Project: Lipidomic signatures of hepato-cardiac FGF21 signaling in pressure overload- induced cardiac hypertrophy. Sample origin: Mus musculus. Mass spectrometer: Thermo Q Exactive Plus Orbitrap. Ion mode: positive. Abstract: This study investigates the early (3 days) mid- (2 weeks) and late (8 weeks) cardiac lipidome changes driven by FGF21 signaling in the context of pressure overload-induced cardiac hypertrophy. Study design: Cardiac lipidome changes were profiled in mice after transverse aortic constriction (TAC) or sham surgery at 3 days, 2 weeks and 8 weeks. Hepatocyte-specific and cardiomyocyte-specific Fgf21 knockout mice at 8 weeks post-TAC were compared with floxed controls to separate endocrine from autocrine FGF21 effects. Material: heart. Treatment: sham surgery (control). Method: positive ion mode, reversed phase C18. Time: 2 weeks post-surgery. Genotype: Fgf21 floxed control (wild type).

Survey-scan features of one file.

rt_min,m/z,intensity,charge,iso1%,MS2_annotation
10.90,770.6061,3.1e6,1,46,
10.93,796.6218,2.5e6,1,55,
10.95,794.5644,3.9e7,1,39,
10.96,702.5445,6.2e6,1,39,C39H77NO7P+
10.99,770.5707,7.7e6,1,46,C43H81NO8P+
11.01,800.6160,1.4e7,1,49,C45H87NO8P+
11.15,752.5598,2.8e7,1,45,
11.19,838.6311,1.5e7,1,51,
11.23,862.6309,2.2e7,1,55,PC 42:6; C50H88NO8P [M+H]+
11.26,759.6322,1.5e8,1,42,
11.26,778.5728,2.3e7,1,49,
11.26,782.5680,5.7e6,1,47,
11.26,785.6515,5.3e6,1,48,SM 40:2;O2; C45H89N2O6P [M+H]+
11.34,781.6178,3.9e6,-,-,C43H87N2O6P [M+Na]+
11.36,772.6201,5.9e6,1,46,PC O-36:2; C44H86NO7P [M+H]+
11.45,764.6071,4.5e6,1,18,
11.49,762.5972,4.7e7,1,38,PC 34:0; C42H84NO8P [M+H]+
11.68,728.5597,1.9e7,1,44,C41H79NO7P+
11.71,811.6661,1.8e7,1,50,SM 42:3;O2; C47H91N2O6P [M+H]+
11.76,788.6109,1.9e8,1,46,PC 36:1; C44H86NO8P [M+H]+
11.76,791.6231,3.8e6,-,-,
11.81,785.6552,2.1e7,1,33,SM 40:2;O2; C45H89N2O6P [M+H]+
11.81,790.6202,2.1e7,-,-,
11.82,780.5920,2.8e6,1,43,
11.84,810.5966,4.3e6,-,-,
11.94,796.5829,3.7e6,1,49,C45H83NO8P+
12.02,820.5842,5.2e6,1,52,
12.13,838.6317,2.7e6,1,53,
12.30,814.6305,1.3e7,1,47,PC 38:2; C46H88NO8P [M+H]+
12.46,636.5570,2.9e6,1,41,C39H74NO5+
12.49,592.5670,4.7e6,1,43,
12.50,574.5560,2.5e6,1,41,
12.50,773.6537,2.3e6,1,49,SM 39:1;O2; C44H89N2O6P [M+H]+
12.65,746.5707,7.5e6,1,46,
13.06,773.6511,3.2e7,1,49,SM 39:1;O2; C44H89N2O6P [M+H]+
13.11,776.6170,2.7e6,1,48,C43H87NO8P+
13.15,772.5867,2.2e6,1,46,C43H83NO8P+
13.18,804.5861,6.8e7,1,51,
13.18,799.6692,2.8e7,1,36,
13.18,802.6320,8.8e6,1,50,PC 37:1; C45H88NO8P [M+H]+
13.18,780.5907,6.6e6,1,50,
13.18,830.6050,4.0e6,1,53,C49H85NO7P+
13.18,848.6522,2.4e6,1,51,PC O-42:6; C50H90NO7P [M+H]+
13.22,834.5998,3.1e6,1,53,PC 40:6; C48H84NO8P [M+H]+
13.22,580.5664,2.8e6,-,-,Cer 37:1;O2; C37H73NO3 [M+H]+
13.25,748.6224,8.5e6,1,47,PC O-34:0; C42H86NO7P [M+H]+
13.29,686.5728,9.9e6,1,49,C43H76NO5+
13.29,704.5597,4.0e6,1,43,
13.35,730.5753,8.4e6,1,44,C41H81NO7P+
13.35,774.6379,4.1e6,1,47,PC O-36:1; C44H88NO7P [M+H]+
13.35,606.5826,4.0e6,1,42,
13.39,780.5906,1.7e7,1,48,
13.39,890.6623,3.0e6,1,55,PC 44:6; C52H92NO8P [M+H]+
13.39,758.2219,2.7e6,-,-,
13.39,916.6779,2.6e6,1,56,PC 46:7; C54H94NO8P [M+H]+
13.39,835.6639,2.4e6,-,-,C47H93N2NaO6P+
13.39,807.6094,2.4e6,1,27,
13.42,813.6798,2.3e8,1,44,
13.42,184.0730,5.8e6,1,6,
13.46,787.6637,3.7e8,1,42,
13.46,662.5724,2.7e7,1,45,DG 38:4; C41H72O5 [M+NH4]+
13.46,809.6500,3.1e6,1,42,
13.46,800.6518,2.3e6,1,56,PC O-38:2; C46H90NO7P [M+H]+
13.49,816.6460,6.0e7,1,54,
13.49,790.6320,1.1e7,1,50,PC 36:0; C44H88NO8P [M+H]+
13.49,782.6071,3.1e6,1,44,
13.53,756.5907,7.5e6,1,45,
13.53,842.6625,3.7e6,1,52,PC 40:2; C48H92NO8P [M+H]+
13.59,594.5822,2.7e7,1,43,
13.59,576.5714,1.6e7,-,-,
13.59,638.5724,9.9e6,1,43,C39H76NO5+
13.59,748.5857,2.4e6,1,42,
13.63,774.6010,1.2e7,1,46,C43H85NO8P+
13.63,784.6667,2.2e6,-,-,HexCer 40:1;O2; C46H89NO8 [M+H]+
13.66,620.5984,1.9e7,1,45,
13.66,602.5877,9.7e6,1,44,C40H76NO2+
13.66,707.7031,2.8e6,1,47,
13.66,816.7020,2.3e6,-,-,
13.70,790.6888,2.3e6,1,23,
13.73,664.5881,3.4e6,1,46,
13.73,827.6993,2.7e6,1,52,
13.76,801.6791,1.2e8,1,47,
13.76,823.6653,4.1e6,1,47,
13.89,608.5987,8.8e6,1,43,
13.89,590.5878,5.0e6,1,42,Cer 39:1;O2; C39H77NO3 [M+H-H2O]+
13.89,680.5831,2.7e6,-,-,
13.96,647.4593,3.5e7,1,46,
13.96,634.6145,9.5e6,1,46,
13.96,750.5593,8.7e6,1,51,
13.96,764.5747,5.4e6,1,52,
13.96,616.6035,5.0e6,1,42,
13.99,663.4541,2.2e6,1,47,
14.04,815.6937,1.1e8,1,47,SM 42:1;O2; C47H95N2O6P [M+H]+
14.04,837.6805,4.1e6,1,48,
14.04,844.6779,2.4e6,1,53,PC 40:1; C48H94NO8P [M+H]+
14.07,744.5930,7.0e6,1,51,
14.07,727.5663,4.4e6,1,57,
14.13,648.6291,1.8e7,1,47,Cer 42:2;O2; C42H81NO3 [M+H]+
14.13,630.6180,9.0e6,1,47,C42H80NO2+
14.13,735.7337,3.0e6,1,51,
14.13,749.7494,2.2e6,1,52,
14.16,622.6136,4.3e7,1,45,
14.16,604.6030,2.3e7,1,44,Cer 40:1;O2; C40H79NO3 [M+H-H2O]+
14.16,709.7185,7.1e6,1,51,
14.16,723.7338,5.4e6,1,50,
14.16,680.6666,3.7e6,1,46,
14.17,644.5949,3.4e6,-,-,
14.23,648.6302,1.2e7,1,47,
14.23,630.6193,6.0e6,1,46,
14.23,870.6951,2.4e6,1,56,PC 42:2; C50H96NO8P [M+H]+
14.33,824.6555,5.3e6,1,60,
14.33,829.7160,2.9e6,1,54,
14.41,636.6292,1.8e7,1,43,Cer 41:1;O2; C41H81NO3 [M+H]+
14.41,618.6185,9.2e6,1,43,Cer 41:1;O2; C41H81NO3 [M+H-H2O]+
14.41,723.7339,3.5e6,1,52,
14.41,737.7493,2.3e6,-,-,
14.43,814.6646,2.8e8,1,5,
14.43,197.0805,1.4e7,-,-,
14.43,797.6449,3.6e6,1,60,
14.43,658.6104,3.0e6,-,-,
14.65,650.6441,3.7e7,1,46,
14.65,632.6346,1.9e7,1,46,
14.65,737.7496,7.1e6,1,51,
14.65,751.7648,3.2e6,1,53,
14.65,828.6499,3.0e6,1,55,
14.65,708.6976,2.7e6,1,44,
14.68,649.5097,6.3e6,-,-,
14.68,699.5953,2.9e6,1,40,
14.79,812.6490,8.5e8,1,54,
14.79,795.6281,4.5e8,1,60,
14.79,197.0805,7.6e7,1,10,
14.79,854.6999,3.9e7,1,60,
14.79,840.6841,1.9e7,1,67,
14.79,467.3146,1.3e7,-,-,
14.79,855.6850,1.1e7,1,48,
14.79,535.3774,1.1e7,-,-,
14.79,399.2520,1.1e7,-,-,
14.79,645.4874,1.1e7,1,42,
14.79,603.4398,1.1e7,-,-,
14.79,854.6830,9.7e6,-,-,
14.79,896.7476,8.3e6,1,71,
14.79,853.6802,8.0e6,-,-,
14.79,840.6672,7.9e6,1,40,
14.79,577.4243,7.6e6,-,-,
14.79,441.2990,7.6e6,-,-,
14.79,882.7322,7.5e6,1,74,
14.79,597.4877,5.9e6,1,42,
14.79,1464.9876,5.4e6,1,95,
14.79,868.7161,5.2e6,1,57,
14.79,671.5026,5.1e6,1,50,
14.79,1447.9606,3.6e6,1,89,
14.79,263.1271,2.6e6,-,-,
14.79,763.6023,2.5e6,-,-,
14.82,839.6644,8.4e6,-,-,
14.85,647.5033,9.6e7,1,48,
14.85,1497.9768,1.6e7,1,64,
14.85,1041.7721,1.1e7,-,-,
14.85,940.7373,4.4e6,1,66,TG 58:12; C61H94O6 [M+NH4]+
14.85,990.7530,3.7e6,1,72,C65H96O6 [M+NH4]+
14.92,623.5029,1.1e7,1,44,C41H67O4+
14.92,1491.0027,9.8e6,1,88,
14.92,1473.9745,5.6e6,1,94,
14.96,1440.9884,9.2e6,1,85,
14.96,573.4873,8.5e6,1,40,
14.96,1423.9615,5.3e6,1,89,
14.99,599.5026,4.3e8,1,43,
14.99,1467.0031,2.0e8,1,91,
14.99,1449.9771,1.2e8,1,91,
14.99,1042.7830,1.5e7,1,74,
14.99,966.7524,1.4e7,1,67,TG 60:13; C63H96O6 [M+NH4]+
14.99,1016.7679,7.6e6,1,71,C67H98O6 [M+NH4]+
14.99,617.5116,4.1e6,1,49,
14.99,337.2725,3.7e6,1,20,C21H37O3+
15.03,916.7372,8.1e6,1,68,
15.03,867.7255,2.2e6,-,-,
15.06,882.7318,3.7e7,-,-,
15.06,942.7528,3.4e7,1,64,TG 58:11; C61H96O6 [M+NH4]+
15.06,647.5029,3.3e7,-,-,
15.06,625.5183,2.9e7,1,45,
15.06,1493.0175,2.0e7,1,81,
15.06,1475.9913,1.6e7,1,88,
15.06,884.7389,7.6e6,1,21,
15.06,942.7310,6.2e6,1,63,
15.06,649.5195,4.3e6,-,-,
15.10,992.7654,1.4e8,1,63,TG 62:14; C65H98O6 [M+NH4]+
15.10,1034.8161,1.4e7,1,74,
15.10,1062.8465,1.0e7,1,75,
15.10,1076.8625,5.1e6,1,80,
15.10,984.8012,4.2e6,1,66,
15.10,1012.8308,3.0e6,1,76,
15.10,1048.8310,2.2e6,-,-,
15.13,1018.7843,1.0e7,1,77,
15.13,1044.7997,7.5e6,1,76,C69H106NO6+
15.13,790.6913,2.8e6,1,53,C49H92NO6+
15.13,992.7463,2.8e6,1,81,
15.17,816.7068,9.4e6,1,56,
15.17,866.7224,3.8e6,-,-,TG 52:7; C55H92O6 [M+NH4]+
15.17,623.5025,3.7e6,-,-,
15.20,1443.0038,5.2e6,1,85,
15.20,575.5027,3.8e6,1,35,
15.20,1425.9770,3.5e6,1,97,
15.24,601.5168,1.1e8,1,39,
15.24,994.7834,9.9e7,1,72,
15.24,1469.0187,9.0e7,1,88,
15.24,1451.9924,5.8e7,1,88,
15.24,968.7683,5.8e7,1,69,TG 60:12; C63H98O6 [M+NH4]+
15.24,918.7531,4.2e7,1,62,
15.24,842.7225,1.3e7,1,54,TG 50:5; C53H92O6 [M+NH4]+
15.24,1036.8317,1.1e7,1,72,
15.24,1064.8620,7.3e6,1,74,
15.24,968.7455,7.3e6,1,71,
15.24,918.7321,6.5e6,1,79,
15.24,1010.8160,5.0e6,1,81,
15.24,960.8006,4.5e6,1,71,
15.24,996.7661,4.1e6,-,-,
15.24,1078.8774,3.6e6,1,77,
15.24,1023.8178,2.8e6,-,-,
15.27,868.7381,3.5e7,1,61,
15.27,892.7380,3.1e7,1,62,TG 54:8; C57H94O6 [M+NH4]+
15.27,627.5338,1.7e7,1,44,
15.27,1478.0067,1.1e7,1,92,
15.27,1495.0330,1.1e7,1,74,
15.27,910.7849,5.0e6,1,63,
15.27,892.7182,4.8e6,1,72,
15.27,934.7840,4.1e6,1,73,C60H104NO6+
15.27,942.7298,3.3e6,1,69,
15.27,869.7230,2.7e6,-,-,
15.31,895.7567,6.8e7,1,27,
15.31,944.7485,1.5e7,1,80,
15.31,936.8010,1.4e7,1,66,
15.31,964.8306,1.3e7,1,64,
15.31,1020.7998,9.2e6,1,73,
15.31,896.7405,6.3e6,1,24,
15.31,978.8465,6.3e6,1,73,
15.34,944.7652,3.8e8,1,58,TG 58:10; C61H98O6 [M+NH4]+
15.34,1014.8465,2.2e7,1,74,
15.34,986.8159,2.2e7,1,74,
15.34,1028.8626,1.1e7,1,71,
15.34,986.7916,3.6e6,1,65,
15.34,1000.8307,3.6e6,1,66,
15.37,968.7689,8.0e7,1,72,
15.37,994.7839,3.2e7,1,72,TG 62:13; C65H100O6 [M+NH4]+
15.37,969.7502,1.4e7,1,69,
15.37,1010.8156,6.6e6,1,73,
15.37,1038.8468,6.0e6,1,75,
15.37,994.7592,5.0e6,1,63,
15.37,1052.8627,3.0e6,1,74,
15.37,1046.8156,2.8e6,1,82,
15.41,880.7146,8.9e7,1,56,
15.41,863.6911,4.8e7,1,66,
15.41,881.7019,1.3e7,-,-,
15.41,197.0805,1.2e7,-,-,C10H13O4+
15.41,968.7469,7.3e6,-,-,
15.41,856.7388,2.4e6,1,62,TG 51:5; C54H94O6 [M+NH4]+
15.44,601.5188,6.5e7,1,42,C39H69O4+
15.44,1471.0341,2.8e7,1,86,
15.44,1454.0078,1.9e7,1,85,
15.44,906.7540,6.6e6,1,68,TG 55:8; C58H96O6 [M+NH4]+
15.44,1445.0197,5.5e6,1,86,
15.44,575.5028,4.6e6,1,39,C37H67O4+
15.44,1427.9925,3.5e6,1,87,
15.44,882.7542,3.3e6,1,62,C56H96O6 [M+NH4]+
15.44,577.5186,2.4e6,-,-,
15.48,946.7776,2.2e8,1,39,
15.48,920.7687,1.4e8,1,63,
15.48,818.7232,2.0e7,1,53,
15.48,1016.8619,1.6e7,1,73,
15.48,988.8316,1.4e7,1,71,
15.48,990.8457,1.0e7,1,66,
15.48,962.8157,9.8e6,1,68,
15.48,792.7073,8.5e6,1,56,
15.48,1030.8777,8.0e6,1,77,
15.48,1480.0228,6.6e6,1,100,
15.48,1004.8627,5.0e6,1,61,
15.48,1497.0495,4.5e6,1,67,
15.48,932.7695,4.3e6,1,73,TG 57:9; C60H98O6 [M+NH4]+
15.48,1002.8468,2.6e6,1,78,
15.48,988.8074,2.3e6,1,78,
15.48,976.8285,2.2e6,1,52,
15.51,844.7378,9.1e7,1,53,TG 50:4; C53H94O6 [M+NH4]+
15.51,970.7825,7.0e7,1,72,TG 60:11; C63H100O6 [M+NH4]+
15.51,996.7996,4.3e7,1,74,
15.51,945.7727,2.4e7,-,-,
15.51,971.7651,1.3e7,1,49,
15.51,920.7477,1.1e7,1,71,
15.51,914.8159,9.8e6,1,57,
15.51,886.7858,8.7e6,1,61,
15.51,996.7753,6.8e6,1,72,
15.51,944.7468,5.8e6,-,-,
15.51,629.5501,5.1e6,1,48,
15.51,894.7331,5.1e6,-,-,
15.51,895.7369,5.0e6,-,-,
15.51,1040.8619,4.3e6,1,77,
15.51,928.8320,3.9e6,1,69,
15.51,1013.8349,3.8e6,1,87,
15.51,1054.8776,2.7e6,1,73,
15.51,1066.8776,2.2e6,1,76,
15.55,897.7540,2.7e7,-,-,
15.55,912.8005,1.1e7,1,60,C58H106NO6+
15.55,954.8471,5.1e6,1,62,
15.55,1022.8159,4.2e6,1,76,C67H108NO6+
15.58,896.7631,9.0e8,1,55,
15.58,870.7539,1.3e8,1,58,
15.58,966.8465,5.5e7,1,66,
15.58,938.8156,3.6e7,1,66,
15.58,980.8624,2.3e7,-,-,
15.58,868.7393,1.3e7,1,63,
15.58,938.7929,7.9e6,-,-,
15.58,952.8309,6.7e6,1,77,
15.58,937.7971,6.4e6,-,-,
15.58,980.8357,4.6e6,1,70,
15.58,968.8272,3.1e6,1,34,
15.58,994.8418,2.3e6,1,83,
15.61,920.7661,3.7e8,1,50,
15.61,946.7827,1.7e8,1,73,
15.61,946.7634,4.4e7,1,95,
15.61,990.8469,2.4e7,1,69,
15.61,962.8160,1.6e7,1,72,
15.61,1016.8626,1.4e7,1,78,
15.61,1004.8628,9.8e6,1,79,
15.61,871.7401,4.7e6,1,45,
15.61,961.7966,3.1e6,-,-,
15.65,972.7993,3.9e7,1,74,
15.65,988.8320,9.8e6,1,66,
15.65,1030.8781,5.9e6,1,80,
15.65,973.7787,4.3e6,-,-,
15.65,832.7388,3.6e6,1,59,TG 49:3; C52H94O6 [M+NH4]+
15.65,1042.8781,2.4e6,1,73,
15.68,858.7543,2.0e7,1,58,TG 51:4; C54H96O6 [M+NH4]+
15.68,1022.8154,9.3e6,1,78,C67H108NO6+
15.68,577.5185,4.9e6,1,37,
15.68,1014.8478,3.5e6,1,68,
15.68,1447.0346,2.8e6,1,90,
15.68,603.5345,2.5e6,1,48,
15.72,996.7998,2.0e7,1,74,
15.72,884.7699,1.6e7,1,60,
15.72,996.7747,3.7e6,1,72,
15.72,882.7545,3.1e6,1,59,
15.72,629.5500,2.8e6,1,45,
15.75,922.7817,2.5e8,1,62,
15.75,948.7948,1.5e8,1,56,
15.75,949.7814,2.1e7,1,61,
15.75,992.8608,1.5e7,1,68,
15.75,964.8304,1.4e7,1,78,
15.75,1018.8779,1.2e7,1,70,
15.75,794.7230,8.3e6,1,55,
15.75,1006.8772,8.2e6,1,73,
15.75,1032.8926,6.0e6,1,83,
15.75,908.7697,5.1e6,1,71,TG 55:7; C58H98O6 [M+NH4]+
15.75,896.7508,5.0e6,-,-,
15.75,768.7072,3.2e6,1,50,
15.75,978.8465,2.7e6,-,-,C63H112NO6+
15.75,992.8350,2.6e6,1,66,
15.75,977.8343,2.3e6,-,-,
15.78,820.7382,7.8e7,1,52,TG 48:2; C51H94O6 [M+NH4]+
15.78,888.8010,1.0e7,1,58,
15.78,934.7850,8.4e6,1,66,TG 57:8; C60H100O6 [M+NH4]+
15.78,862.7857,7.6e6,1,60,
15.78,890.8169,6.5e6,1,56,
15.78,904.8314,3.8e6,1,63,
15.78,960.8003,3.6e6,-,-,
15.82,846.7529,1.7e8,1,56,TG 50:3; C53H96O6 [M+NH4]+
15.82,1024.8312,8.6e6,1,72,
15.82,930.8465,5.1e6,1,64,
15.85,898.7770,1.1e9,1,32,
15.85,872.7677,1.1e9,1,58,
15.85,968.8623,4.0e7,1,68,
15.85,942.8465,3.8e7,1,67,
15.85,914.8153,3.2e7,1,64,
15.85,940.8318,2.7e7,1,67,
15.85,982.8780,1.5e7,1,73,
15.85,956.8625,1.4e7,1,64,
15.85,913.7945,8.4e6,1,60,
15.85,939.8144,7.2e6,1,90,
15.85,954.8468,5.2e6,1,60,
15.85,903.7390,4.1e6,1,78,
15.85,877.7252,3.2e6,-,-,
15.85,186.0578,3.1e6,-,-,
15.85,929.8356,2.8e6,-,-,
15.85,881.7600,2.8e6,-,-,
15.85,982.8513,2.5e6,1,72,
15.85,996.8582,2.2e6,1,62,
15.88,922.7841,1.6e8,1,72,
15.88,896.7701,1.2e8,1,61,TG 54:6; C57H98O6 [M+NH4]+
15.88,923.7665,2.9e7,1,85,
15.88,948.7729,1.6e7,1,72,
15.88,992.8622,1.2e7,1,72,
15.88,964.8320,8.7e6,1,66,
15.88,1006.8780,6.0e6,-,-,
15.88,938.8165,5.0e6,-,-,C60H108NO6+
15.88,980.8623,3.9e6,-,-,
15.92,924.7967,1.4e8,1,53,
15.92,948.7983,1.1e8,1,72,
15.92,974.8142,7.7e7,1,73,
15.92,975.7948,1.7e7,-,-,
15.92,974.7933,1.6e7,-,-,
15.92,966.8470,1.0e7,1,68,
15.92,994.8768,9.8e6,1,59,
15.92,1018.8783,7.3e6,1,69,
15.92,990.8471,6.9e6,1,69,
